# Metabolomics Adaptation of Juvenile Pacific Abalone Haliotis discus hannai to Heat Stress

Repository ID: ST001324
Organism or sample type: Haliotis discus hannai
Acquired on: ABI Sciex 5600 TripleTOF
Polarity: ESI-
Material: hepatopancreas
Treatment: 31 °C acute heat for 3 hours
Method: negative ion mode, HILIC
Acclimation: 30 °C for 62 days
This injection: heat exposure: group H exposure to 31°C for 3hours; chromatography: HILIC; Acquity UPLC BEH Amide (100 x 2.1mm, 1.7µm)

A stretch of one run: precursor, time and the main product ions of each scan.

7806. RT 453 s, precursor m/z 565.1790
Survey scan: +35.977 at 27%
61.988/33
71.012/29
95.957/29
100.040/33
103.038/29
112.951/29
119.038/29
124.008/29
130.054/33
175.029/67
187.068/67
214.066/67
231.098/100
315.122/67
320.106/33
345.134/67
371.110/29
384.138/29
389.128/100
389.261/29
398.128/29
401.044/33
407.662/29
420.121/33
462.194/33
485.329/33
521.219/33
547.153/67

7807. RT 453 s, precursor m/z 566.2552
61.987/100
66.035/10
100.043/36
112.040/12
116.003/24
126.058/12
182.042/12
196.067/12
227.078/12
231.087/12
259.010/12
304.060/12
306.058/12
389.115/12
390.121/12
393.822/10
404.183/10
406.174/10
410.317/10
412.055/10
422.175/10
423.140/10
442.014/10
449.148/10
453.669/10
462.684/12
526.169/36
526.672/12

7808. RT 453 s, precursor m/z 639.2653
118.047/29
141.015/33
170.037/29
176.040/29
186.095/29
187.066/29
190.073/33
191.093/29
233.076/100
240.064/29
242.071/29
283.041/29
287.032/29
300.030/29
312.170/29
316.123/29
328.016/29
334.112/29
390.119/67
423.163/67
467.217/29
476.098/29
484.191/29
487.167/29
495.606/29
498.300/29
510.181/29
595.083/33

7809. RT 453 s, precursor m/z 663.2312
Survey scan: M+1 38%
85.029/33
87.012/17
101.025/33
175.025/33
179.054/33
243.010/17
250.037/14
273.112/14
323.080/17
355.086/100
381.221/17
427.066/14
443.141/17
467.141/14
471.116/17
478.164/14
483.134/14
483.322/14
499.003/14
501.137/14
503.244/14
524.928/14
542.024/14
543.146/14
549.196/14
551.675/14
603.070/17
645.165/17

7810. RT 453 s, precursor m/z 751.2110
63.961/86
100.990/86
103.004/86
119.029/86
141.009/86
142.054/86
152.075/86
155.005/86
179.060/86
196.034/86
198.042/86
200.003/86
213.074/86
263.058/100
311.168/100
355.084/100
512.138/100
584.137/86
600.412/86
608.143/86
620.102/86
626.161/100
628.952/86
631.023/86
633.001/86
663.219/100
715.207/100
733.209/100

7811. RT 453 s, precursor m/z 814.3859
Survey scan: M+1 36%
57.051/43
98.955/43
122.975/43
141.017/50
142.023/43
145.051/43
176.030/43
208.934/43
216.034/43
219.091/43
252.001/43
290.983/43
300.047/43
311.173/43
327.899/43
389.162/43
513.169/43
527.156/43
538.212/100
560.660/43
577.222/43
582.226/43
590.188/43
591.161/43
597.231/43
631.761/43
751.206/50
770.284/50

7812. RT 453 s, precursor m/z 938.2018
258.121/43
266.093/43
371.036/43
376.026/43
383.015/43
403.028/43
442.132/43
452.012/43
538.196/50
592.026/43
593.699/43
604.227/43
615.955/43
629.597/43
638.280/43
694.094/43
735.619/43
739.290/43
755.055/43
762.235/43
814.233/100
814.353/100
814.526/50
818.228/43
835.251/43
842.284/43
848.004/43
920.287/50

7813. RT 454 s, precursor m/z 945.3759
40.050/43
115.008/43
165.016/43
240.044/43
271.001/43
289.152/43
331.029/43
367.019/43
469.069/43
586.156/43
596.201/43
620.123/43
639.051/43
645.023/43
666.684/43
675.099/43
697.872/43
717.539/43
742.274/43
747.721/43
779.841/43
784.200/43
828.054/43
829.287/43
865.262/50
885.243/50
927.270/50
938.133/100

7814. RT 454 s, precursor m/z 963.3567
116.926/43
193.041/43
287.079/43
369.090/43
370.065/43
558.991/50
563.208/43
593.038/43
598.190/43
615.188/43
619.231/43
633.334/43
651.165/43
710.161/43
718.051/43
722.989/43
726.178/43
743.032/43
748.189/43
759.285/43
760.289/50
761.107/43
783.224/43
789.174/43
790.217/43
799.122/43
903.089/50
945.291/100

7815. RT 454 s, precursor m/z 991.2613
143.025/29
336.018/29
383.128/29
541.288/29
603.098/29
620.095/29
662.091/29
683.281/33
694.216/29
699.157/29
728.221/29
759.680/29
760.250/29
762.258/29
829.336/29
830.506/29
839.126/29
850.141/29
863.510/29
867.152/29
906.721/29
910.283/29
919.358/33
924.922/29
929.287/29
930.963/29
933.331/29
963.329/100

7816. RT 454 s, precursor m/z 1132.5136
54.033/86
169.011/86
175.016/86
193.031/86
234.051/86
455.221/86
516.201/86
684.810/86
733.376/86
827.581/86
847.185/86
850.018/86
861.055/86
910.346/86
932.142/86
944.911/86
952.399/86
975.361/86
980.595/86
985.764/86
991.066/86
991.229/100
991.460/100
1011.588/86
1014.486/86
1039.118/86
1042.623/86
1048.748/86

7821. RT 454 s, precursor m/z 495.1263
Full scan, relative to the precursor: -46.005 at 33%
60.994/50
61.987/50
102.942/43
112.012/43
122.974/43
124.004/50
141.030/43
143.001/43
153.001/50
161.007/43
164.026/43
170.043/43
171.019/43
172.100/43
173.006/43
175.025/50
210.086/50
257.014/50
272.096/50
273.080/43
304.062/100
313.013/43
320.159/43
321.092/43
331.029/50
333.042/43
407.997/50
451.009/50

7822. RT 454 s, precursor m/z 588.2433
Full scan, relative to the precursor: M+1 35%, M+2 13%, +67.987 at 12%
75.004/17
86.022/20
101.026/17
110.021/17
113.024/17
124.058/17
131.032/20
135.975/20
161.048/17
168.031/17
177.076/40
195.004/17
199.004/17
203.021/17
213.078/17
218.017/40
219.075/20
326.047/20
342.151/17
351.052/20
375.446/17
376.034/17
381.139/100
391.060/17
412.112/17
525.376/20
544.117/40
570.241/20

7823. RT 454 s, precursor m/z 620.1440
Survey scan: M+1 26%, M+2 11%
101.025/13
113.021/13
114.053/11
115.038/11
124.004/40
131.035/11
145.101/11
154.062/11
166.023/27
175.018/27
202.009/13
220.031/27
282.035/40
319.064/40
337.075/13
381.131/13
421.104/100
433.093/27
435.069/13
451.110/13
453.095/40
477.102/40
495.096/74
504.102/13
540.174/13
584.089/13
588.230/27
602.104/40

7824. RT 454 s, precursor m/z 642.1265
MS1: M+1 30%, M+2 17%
94.985/43
120.017/43
127.034/43
141.010/100
147.041/43
186.085/43
190.075/43
202.085/43
207.064/43
219.995/43
260.026/50
282.030/43
285.995/100
298.164/43
319.048/43
354.187/43
358.942/43
421.099/100
453.083/50
477.096/50
481.125/43
483.316/43
495.090/100
500.021/43
517.051/50
568.108/50
579.331/50
620.120/100

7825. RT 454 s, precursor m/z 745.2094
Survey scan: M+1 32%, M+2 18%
116.976/86
153.019/86
241.029/86
272.094/86
280.054/86
290.123/86
304.006/86
309.005/86
318.145/86
327.912/86
353.029/86
371.061/86
377.068/100
391.055/86
443.088/86
519.895/86
540.961/86
547.186/86
580.160/86
590.048/86
594.210/86
598.035/86
603.257/86
606.056/86
620.043/86
682.455/100
701.318/100
727.220/100

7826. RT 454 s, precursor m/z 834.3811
100.048/43
176.028/43
177.029/43
202.075/43
218.013/43
231.104/43
251.997/43
336.029/43
344.039/43
355.113/43
391.052/43
405.090/43
443.244/43
670.212/50
694.353/43
705.779/43
709.495/43
714.175/50
727.118/43
727.262/43
730.111/43
742.891/43
744.301/43
745.179/100
745.310/50
752.798/43
790.292/50
812.346/50

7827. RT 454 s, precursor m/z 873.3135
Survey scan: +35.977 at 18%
88.040/43
116.923/43
141.019/43
142.052/43
181.015/43
182.015/43
221.051/43
326.885/43
338.111/43
386.047/43
391.060/43
480.173/43
485.082/43
569.144/43
570.889/43
616.116/43
618.026/43
671.216/50
753.134/50
756.303/43
775.265/50
813.083/50
813.207/50
833.242/50
833.798/50
834.297/100
834.411/50
843.321/50

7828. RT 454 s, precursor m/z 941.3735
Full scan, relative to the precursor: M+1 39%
104.026/86
148.072/86
228.083/86
288.085/86
323.024/86
362.077/86
436.043/86
452.906/86
512.953/86
524.153/86
550.551/86
569.117/86
583.180/86
605.201/86
650.226/86
672.043/86
686.499/86
693.147/86
701.042/86
705.081/86
765.117/86
812.310/86
816.388/86
820.565/86
873.263/100
881.296/100
923.269/100
938.387/100

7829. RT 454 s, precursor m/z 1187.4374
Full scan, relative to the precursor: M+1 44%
166.024/14
228.078/14
344.093/14
453.133/14
496.032/14
586.200/14
596.212/14
605.077/14
729.245/14
881.626/14
923.295/14
923.402/14
923.837/14
941.338/100
941.476/16
947.436/14
978.366/14
1006.932/14
1025.105/14
1036.018/14
1066.206/14
1079.915/14
1083.492/14
1110.141/14
1127.358/14
1143.377/14
1144.224/14
1178.841/14

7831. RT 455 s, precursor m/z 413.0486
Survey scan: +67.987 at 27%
59.015/86
60.991/86
111.014/86
113.045/86
135.000/86
139.005/86
151.040/86
153.014/86
153.132/86
161.061/86
186.980/86
192.015/86
194.926/86
204.974/100
235.048/100
238.006/86
248.937/86
257.152/86
267.967/86
268.184/86
269.110/86
270.160/86
307.296/86
312.042/86
328.187/86
331.012/100
386.052/86
395.215/86

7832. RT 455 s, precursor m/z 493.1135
59.016/50
61.985/43
98.948/43
112.036/43
112.984/43
122.980/100
157.017/43
168.061/43
183.067/43
212.974/43
234.992/43
246.980/43
256.141/43
258.052/43
260.076/43
274.075/43
291.986/43
295.020/43
295.131/50
299.111/43
301.036/43
313.018/43
317.001/43
325.139/43
328.926/43
331.040/43
350.876/50
413.269/50

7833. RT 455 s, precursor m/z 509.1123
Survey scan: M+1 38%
59.012/67
61.986/33
73.028/29
87.009/33
89.029/29
96.969/29
113.023/33
115.010/29
122.982/29
124.006/29
139.003/29
141.012/33
157.019/29
168.987/29
175.025/33
176.992/29
192.990/29
201.099/29
204.066/29
205.046/29
333.027/33
336.735/29
347.040/29
353.143/29
359.019/29
384.111/29
395.184/33
509.106/100

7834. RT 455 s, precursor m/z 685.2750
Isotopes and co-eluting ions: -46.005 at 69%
59.016/43
124.011/43
136.004/43
141.019/100
154.988/43
156.060/43
157.010/43
190.077/43
191.066/43
192.982/43
205.053/43
213.072/43
220.966/43
246.934/43
317.044/50
491.180/43
505.172/100
509.045/50
511.194/43
521.031/43
525.570/43
526.227/43
543.894/43
549.075/43
553.195/43
605.095/50
625.233/50
667.287/50

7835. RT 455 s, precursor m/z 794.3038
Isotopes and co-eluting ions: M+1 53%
61.990/50
155.000/43
193.037/43
209.058/43
265.033/43
311.163/43
367.114/43
377.073/50
388.076/43
400.066/43
404.197/43
409.131/43
414.129/43
419.321/43
477.999/43
491.093/43
531.096/43
554.035/43
591.305/43
593.251/43
596.940/43
607.981/43
612.042/43
652.203/43
685.197/100
734.260/50
750.279/50
776.267/50

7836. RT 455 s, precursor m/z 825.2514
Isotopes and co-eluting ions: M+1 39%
96.961/40
101.024/17
157.003/17
161.041/20
162.887/17
259.010/17
298.033/17
323.108/20
369.058/20
443.120/20
471.120/20
472.124/20
503.156/40
516.089/100
545.156/20
605.174/20
654.199/20
665.197/40
705.231/17
709.499/17
719.201/17
727.831/17
779.277/20
781.161/20
785.299/20
785.791/20
807.148/20
807.319/20

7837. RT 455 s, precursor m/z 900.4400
168.982/43
173.004/43
243.065/43
280.011/43
332.027/43
390.785/43
391.044/43
391.436/43
393.828/43
426.158/43
430.063/43
471.135/43
485.175/43
516.096/43
551.065/43
587.184/43
595.118/43
736.310/100
756.296/43
759.081/43
769.294/43
785.311/43
797.792/43
825.157/50
825.476/50
856.324/100
882.394/50
897.566/50

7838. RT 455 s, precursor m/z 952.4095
87.008/11
154.062/11
259.010/11
355.161/11
367.060/11
447.037/11
482.276/11
488.095/11
489.161/11
491.115/11
492.115/11
522.135/11
534.142/11
559.207/11
686.172/11
691.025/11
714.227/11
731.574/11
732.292/100
821.246/11
829.863/11
830.300/11
832.148/11
832.326/11
848.369/11
892.156/13
900.330/26
912.812/26

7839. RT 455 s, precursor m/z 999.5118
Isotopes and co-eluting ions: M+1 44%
116.973/86
141.017/86
148.942/86
156.911/86
197.066/86
202.123/86
320.021/86
411.066/86
421.113/86
496.041/86
514.106/86
539.576/86
602.225/86
637.138/86
674.797/86
732.346/100
732.467/86
745.199/86
752.289/100
808.246/86
819.254/86
864.101/86
867.935/86
903.111/86
909.114/86
909.665/86
952.313/100
959.300/100

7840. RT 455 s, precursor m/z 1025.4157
251.081/86
391.024/86
415.079/86
440.132/86
506.035/86
512.173/86
628.058/86
643.101/86
662.478/86
664.027/86
746.143/86
783.516/86
797.046/86
818.000/86
821.347/86
843.403/86
865.411/86
873.712/86
877.267/86
892.508/86
893.306/86
897.019/86
899.196/86
905.207/86
923.342/86
965.268/100
999.175/100
999.477/100

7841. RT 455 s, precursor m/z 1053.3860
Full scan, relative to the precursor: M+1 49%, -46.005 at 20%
195.047/86
263.047/86
622.215/86
646.305/86
667.388/86
779.261/86
823.128/86
861.191/86
864.560/86
874.165/86
883.354/86
898.973/86
899.441/86
903.250/86
933.220/100
941.313/86
951.333/86
953.294/86
953.767/86
954.331/86
961.625/86
965.722/86
971.797/86
973.270/86
973.370/100
981.221/86
993.191/100
1025.384/100

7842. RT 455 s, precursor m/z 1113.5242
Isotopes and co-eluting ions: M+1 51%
114.028/43
124.009/43
189.076/43
244.142/43
329.076/43
468.178/43
474.098/43
477.194/43
479.207/43
549.071/43
599.198/43
620.103/43
666.202/43
728.312/43
803.331/43
846.348/43
877.309/43
891.161/43
892.345/100
893.394/43
939.257/43
949.393/100
953.298/43
964.320/43
1000.837/43
1024.705/43
1030.823/43
1053.314/100

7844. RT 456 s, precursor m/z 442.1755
78.961/86
83.051/86
99.052/86
101.029/86
119.037/86
120.055/86
124.005/86
128.035/86
144.030/86
161.050/86
184.061/86
211.085/86
221.072/86
235.084/86
238.102/86
247.310/86
263.081/86
272.076/86
274.140/86
279.128/86
282.113/86
322.070/86
331.091/86
349.127/86
359.963/86
379.114/86
396.300/86
398.148/100

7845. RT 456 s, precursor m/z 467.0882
43.018/29
85.032/33
89.024/33
113.027/33
115.005/100
142.045/33
152.989/29
154.069/29
157.022/67
175.025/100
199.109/67
217.043/33
235.039/33
273.022/33
291.036/29
296.112/29
299.096/29
303.015/33
307.148/29
311.131/29
319.184/29
320.992/29
331.017/29
333.050/67
334.154/29
393.064/33
442.272/33
449.238/33

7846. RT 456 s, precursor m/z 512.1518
59.012/43
61.987/100
62.995/43
89.025/43
100.039/43
103.041/43
111.006/43
112.044/43
113.030/43
115.004/43
126.019/43
129.010/43
131.055/43
153.076/43
153.973/43
168.039/43
174.045/50
175.025/100
323.158/43
324.081/43
328.977/43
333.032/50
347.994/50
368.213/50
451.326/50
452.344/100
453.074/50
468.245/50

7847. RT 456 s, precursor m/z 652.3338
61.986/43
87.013/43
127.040/43
141.012/43
149.040/43
166.028/43
172.059/43
175.027/43
183.078/43
199.004/43
228.136/43
229.073/43
246.151/50
253.140/43
259.041/43
315.122/50
405.138/100
476.132/50
481.107/43
488.254/43
491.189/43
492.938/43
502.185/43
506.076/43
511.280/43
512.918/43
608.324/50
634.229/50

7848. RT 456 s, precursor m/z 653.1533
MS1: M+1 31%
89.024/50
96.955/50
124.006/43
135.080/43
147.988/43
154.044/43
200.043/50
247.098/50
274.983/43
294.062/43
297.049/43
298.103/43
311.163/50
325.188/50
331.029/50
405.147/50
406.157/50
476.139/50
538.144/43
563.182/43
573.141/100
581.315/43
588.933/43
590.181/43
590.284/43
593.032/100
604.162/43
609.312/50

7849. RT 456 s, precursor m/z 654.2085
195.004/86
197.049/86
207.003/86
236.089/86
247.168/86
290.289/86
297.109/86
299.108/86
304.063/86
327.167/86
328.052/86
350.047/86
398.067/86
407.149/86
409.088/86
414.029/86
424.158/86
434.147/86
476.154/100
522.395/86
529.210/86
533.174/86
547.091/86
566.194/86
566.318/86
571.651/86
572.061/86
614.206/100

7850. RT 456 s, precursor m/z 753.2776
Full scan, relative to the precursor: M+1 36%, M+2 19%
61.994/100
114.998/43
135.037/43
141.025/43
143.035/43
170.094/43
229.079/43
243.026/43
274.096/43
301.046/43
312.163/43
341.102/43
374.072/43
376.070/43
412.150/43
435.157/43
465.236/43
472.906/43
478.890/43
513.067/43
519.188/43
527.556/43
529.191/43
556.025/43
654.084/50
693.058/50
709.211/50
713.154/50

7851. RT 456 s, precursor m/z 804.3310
117.014/29
119.038/29
141.014/29
144.030/29
166.124/29
259.014/29
270.079/29
300.042/29
341.110/29
356.210/29
364.142/29
372.069/29
386.091/29
674.133/29
680.540/29
684.053/29
689.157/29
691.546/29
693.262/29
713.165/29
716.328/29
722.049/29
722.933/29
724.744/29
741.333/29
745.226/100
753.207/33
786.288/67

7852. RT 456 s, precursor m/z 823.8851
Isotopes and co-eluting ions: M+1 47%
116.927/86
159.011/86
161.040/86
185.061/86
227.122/86
229.079/100
243.096/86
282.030/86
347.045/86
360.155/86
380.062/86
430.054/86
462.161/86
476.050/86
484.083/86
489.052/86
511.153/86
512.062/86
513.090/86
549.084/86
556.210/86
560.005/86
649.969/86
664.216/86
707.124/86
710.746/86
804.299/100
806.242/100

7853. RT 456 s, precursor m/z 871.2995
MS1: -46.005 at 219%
120.015/43
175.029/43
257.012/43
275.030/43
277.096/43
285.121/43
289.026/43
318.073/43
332.140/43
397.170/43
419.117/43
468.056/43
503.159/43
609.854/43
619.050/43
620.400/43
629.129/43
728.627/43
730.005/43
749.544/43
752.027/43
770.160/50
778.501/43
780.541/43
811.269/50
823.814/50
853.246/50
853.349/100

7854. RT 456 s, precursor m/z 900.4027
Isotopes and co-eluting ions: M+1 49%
59.013/86
72.989/86
124.008/86
170.054/86
246.060/86
281.049/86
369.069/86
491.133/86
500.216/86
520.030/86
555.107/86
558.204/86
573.147/86
594.104/86
624.032/86
649.453/86
669.252/86
692.252/100
721.011/86
736.295/86
744.589/86
750.009/86
775.210/86
856.225/100
870.359/100
871.317/100
883.279/100
897.600/100

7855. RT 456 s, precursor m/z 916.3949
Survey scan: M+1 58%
172.170/29
259.023/29
297.051/29
300.047/29
313.018/29
317.144/29
327.208/29
328.060/29
355.029/29
412.144/29
449.173/29
451.400/29
476.074/29
498.059/33
515.199/29
535.081/29
562.195/29
670.241/29
687.255/29
693.210/29
698.251/29
790.446/29
800.204/29
809.305/29
810.685/29
836.288/29
898.320/33
900.364/100

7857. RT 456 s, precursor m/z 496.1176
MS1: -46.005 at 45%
61.987/100
72.993/43
87.005/50
111.009/50
113.033/50
115.002/43
119.017/43
124.006/43
131.032/43
145.103/43
161.050/43
171.025/43
175.023/50
193.037/43
195.049/43
203.995/50
214.099/43
233.106/43
257.984/43
273.027/43
291.053/43
304.080/43
320.076/43
321.032/43
326.151/43
329.079/43
333.058/43
347.994/43

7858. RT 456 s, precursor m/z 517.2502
61.988/100
62.997/12
63.993/14
75.030/12
85.026/12
87.009/12
98.023/12
101.024/12
113.032/12
128.037/29
138.036/12
155.081/12
161.045/12
170.030/12
174.030/12
257.080/14
313.137/14
352.111/12
352.903/14
353.077/14
371.150/12
373.034/12
380.695/12
388.120/14
443.221/14
454.283/43
482.183/29
499.211/43

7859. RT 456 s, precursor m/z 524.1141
78.957/50
85.028/50
87.007/50
155.030/43
157.010/50
159.071/43
163.065/43
164.037/43
173.014/50
175.029/50
224.062/50
235.043/50
273.099/43
292.066/100
299.094/43
300.113/43
309.038/43
333.173/43
336.098/43
344.096/43
348.051/43
349.033/50
350.073/43
410.098/50
434.062/50
464.106/50
465.036/50
517.144/50

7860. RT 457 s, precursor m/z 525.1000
59.014/33
72.994/67
87.009/29
89.025/29
94.985/29
97.989/29
101.032/33
112.995/33
115.007/33
131.034/33
172.999/33
175.019/100
193.029/33
200.047/67
275.051/33
291.034/33
333.050/67
348.044/29
349.075/29
349.971/29
350.086/29
351.057/100
366.178/29
383.123/29
396.104/29
398.906/29
465.142/33
465.285/33

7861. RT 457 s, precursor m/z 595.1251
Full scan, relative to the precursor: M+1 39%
87.011/29
95.978/33
96.959/33
97.969/29
100.008/29
139.090/29
142.991/29
172.035/29
186.059/29
188.997/100
201.083/29
209.073/29
215.005/29
219.065/29
227.072/33
249.028/29
251.023/33
306.033/33
414.996/33
484.027/29
489.182/29
504.159/33
530.960/33
535.487/33
536.164/67
541.497/100
541.838/33
542.165/67

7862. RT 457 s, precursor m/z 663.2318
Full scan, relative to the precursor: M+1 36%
89.026/12
113.019/15
161.048/15
175.023/100
179.049/15
258.119/12
265.148/12
269.064/12
274.999/12
341.110/29
355.089/92
471.144/15
483.140/15
499.129/15
505.125/15
507.202/12
513.201/12
517.166/12
521.037/12
521.191/12
543.068/12
547.170/12
560.248/12
595.104/29
600.375/15
619.218/15
623.663/15
636.181/15

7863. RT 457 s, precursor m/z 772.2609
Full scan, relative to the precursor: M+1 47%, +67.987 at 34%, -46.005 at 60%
61.989/33
175.021/33
273.013/29
280.122/29
305.129/29
331.032/29
333.117/29
339.091/29
355.081/29
368.025/29
378.114/29
386.102/29
401.047/29
420.090/29
441.976/29
585.143/29
590.147/29
593.532/29
596.188/29
609.326/29
620.320/29
636.312/29
637.003/29
650.234/29
663.195/100
691.235/33
709.499/67
728.278/33
